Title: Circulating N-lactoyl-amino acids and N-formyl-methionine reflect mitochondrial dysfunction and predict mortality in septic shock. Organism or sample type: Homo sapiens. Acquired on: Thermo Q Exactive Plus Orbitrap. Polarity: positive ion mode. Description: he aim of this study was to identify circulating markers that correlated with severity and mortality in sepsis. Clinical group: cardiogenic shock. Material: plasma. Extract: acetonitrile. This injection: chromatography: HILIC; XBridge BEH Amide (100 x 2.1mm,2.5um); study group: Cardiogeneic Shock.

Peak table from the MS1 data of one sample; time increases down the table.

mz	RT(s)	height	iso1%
166.144	89	2.1e5	-
868.652	89	1.9e5	-
402.225	89	1.8e5	-
84.507	90	1.0e6	-
450.248	90	6.8e5	33
876.683	90	5.9e5	49
125.000	90	5.7e5	-
820.583	90	5.1e5	-
85.173	90	5.1e5	-
85.397	90	4.9e5	-
850.667	90	4.6e5	47
821.587	90	4.5e5	-
822.598	90	4.4e5	50
89.615	90	3.8e5	-
195.639	90	3.5e5	-
92.955	90	3.0e5	-
824.614	90	2.7e5	-
748.527	90	2.7e5	-
117.091	90	2.6e5	-
88.399	90	2.6e5	-
85.509	90	2.4e5	-
86.096	90	2.3e5	-
195.890	90	1.7e5	-
122.096	90	1.4e5	-
88.511	90	1.3e5	-
202.647	90	1.2e5	-
754.538	91	1.2e6	50
750.543	91	7.5e5	43
752.559	91	6.0e5	41
86.726	91	5.1e5	-
153.127	91	5.0e5	-
792.552	91	4.6e5	-
137.071	91	4.5e5	-
184.068	91	4.0e5	-
135.117	91	3.9e5	-
778.537	91	3.5e5	-
90.400	91	2.5e5	-
776.559	91	2.0e5	-
740.556	91	1.7e5	-
820.525	91	1.6e5	-
86.949	93	1.1e6	-
770.566	93	8.0e5	49
130.065	93	7.8e5	-
394.222	93	5.9e5	-
724.526	93	5.6e5	46
84.060	93	5.1e5	-
766.539	93	4.4e5	49
189.639	93	4.4e5	-
764.523	93	4.1e5	66
81.393	94	1.2e6	-
175.087	94	1.0e6	-
135.101	94	8.8e5	-
431.315	94	7.8e5	-
718.574	94	7.7e5	43
81.504	94	4.4e5	-
716.558	94	4.3e5	56
740.523	94	4.2e5	-
482.175	94	3.6e5	-
189.890	94	1.5e5	-
774.598	95	1.2e6	44
704.522	95	1.1e6	37
478.298	95	9.5e5	-
193.143	95	7.6e5	-
816.620	95	5.3e5	54
815.629	95	4.9e5	-
84.730	95	4.8e5	-
720.552	95	4.6e5	-
718.538	95	4.2e5	-
195.088	95	3.7e5	-
772.548	95	3.5e5	-
742.538	95	3.4e5	-
878.698	95	3.1e5	52
194.139	95	3.0e5	-
716.522	95	3.0e5	-
203.081	95	2.8e5	-
300.134	95	2.7e5	-
81.617	95	2.5e5	-
190.143	95	1.9e5	-
143.107	95	1.6e5	-
356.142	95	1.6e5	-
298.347	96	1.2e6	-
758.626	96	1.1e6	-
370.087	96	9.5e5	-
774.562	96	7.4e5	-
776.578	96	7.0e5	-
125.000	96	6.3e5	-
98.984	96	5.8e5	-
256.300	96	5.0e5	-
159.101	96	4.9e5	-
466.299	96	4.7e5	-
137.071	96	4.6e5	-
344.243	96	4.1e5	-
720.587	96	2.8e5	68
87.622	96	2.6e5	-
687.543	96	2.3e5	-
842.635	96	1.7e5	-
825.654	96	1.4e5	-
87.734	96	1.3e5	-
78.173	97	1.1e6	-
757.621	97	1.1e6	-
394.295	97	1.0e6	-
786.657	97	8.8e5	-
396.311	97	7.6e5	-
506.361	97	4.4e5	-
450.358	97	4.2e5	-
799.668	97	3.9e5	-
818.637	97	3.2e5	-
157.083	97	2.9e5	-
582.245	97	2.8e5	-
494.361	97	2.8e5	-
221.092	97	2.6e5	-
152.128	97	2.6e5	-
594.485	97	2.1e5	-
844.652	97	1.8e5	-
216.159	97	1.3e5	-
572.371	98	1.1e6	36
550.387	98	1.1e6	-
179.128	98	4.2e5	-
392.279	98	3.6e5	-
408.311	98	2.1e5	-
74.060	98	1.9e5	-
176.090	98	1.2e5	-
358.295	100	3.1e5	-
582.423	100	3.0e5	29
466.329	100	2.4e5	-
602.392	100	2.3e5	-
538.386	100	1.9e5	-
125.000	101	9.7e5	-
98.984	101	7.8e5	-
356.279	101	7.5e5	23
124.083	101	7.1e5	-
534.295	101	6.6e5	-
580.409	101	4.5e5	31
86.096	101	4.4e5	-
302.215	101	4.2e5	-
366.264	101	3.8e5	-
504.308	101	3.7e5	-
536.371	101	2.8e5	-
566.321	101	2.5e5	-
496.721	101	2.5e5	-
780.455	101	2.3e5	-
130.083	101	2.1e5	-
500.276	101	1.7e5	-
104.105	101	1.7e5	-
124.334	101	1.6e5	-
161.117	101	9.8e4	-
416.316	102	5.7e5	-
72.081	102	3.9e5	-
578.392	102	3.8e5	37
330.264	102	2.6e5	-
410.326	102	1.9e5	-
442.352	102	1.7e5	-
195.113	102	1.5e5	-
81.053	102	9.2e4	-
340.248	103	4.7e5	-
452.277	103	3.5e5	-
399.156	103	1.4e5	-
192.105	103	1.2e5	-
352.165	103	1.2e5	-
414.321	103	1.1e5	-
540.365	104	4.4e5	-
177.093	104	3.2e5	-
412.305	104	1.5e5	-
132.102	104	1.4e5	-
311.051	104	1.1e5	-
366.104	104	1.0e5	-
822.636	104	9.6e4	-
392.288	104	8.3e4	-
93.021	104	8.1e4	-
839.633	104	7.6e4	-
184.060	105	3.8e5	-
146.980	105	1.9e5	-
597.286	105	1.7e5	-
157.076	105	8.0e4	-
422.326	105	7.0e4	-
177.127	105	5.8e4	-
169.133	107	6.8e4	-
218.092	108	7.5e5	13
178.100	108	4.5e5	-
481.292	108	4.4e5	-
179.118	108	2.6e5	-
145.076	108	2.1e5	-
388.304	108	1.2e5	-
315.134	108	9.4e4	-
204.105	108	5.9e4	-
80.049	109	9.8e5	-
512.334	109	8.9e5	22
181.072	109	6.6e5	-
149.023	109	2.5e5	-
98.060	109	2.4e5	-
296.122	109	2.1e5	-
386.290	109	1.7e5	-
122.096	109	1.3e5	-
218.129	109	1.2e5	-
384.259	109	1.2e5	-
138.091	109	1.1e5	-
375.178	109	1.1e5	-
337.142	109	1.1e5	-
144.102	109	9.9e4	-
495.291	109	8.7e4	-
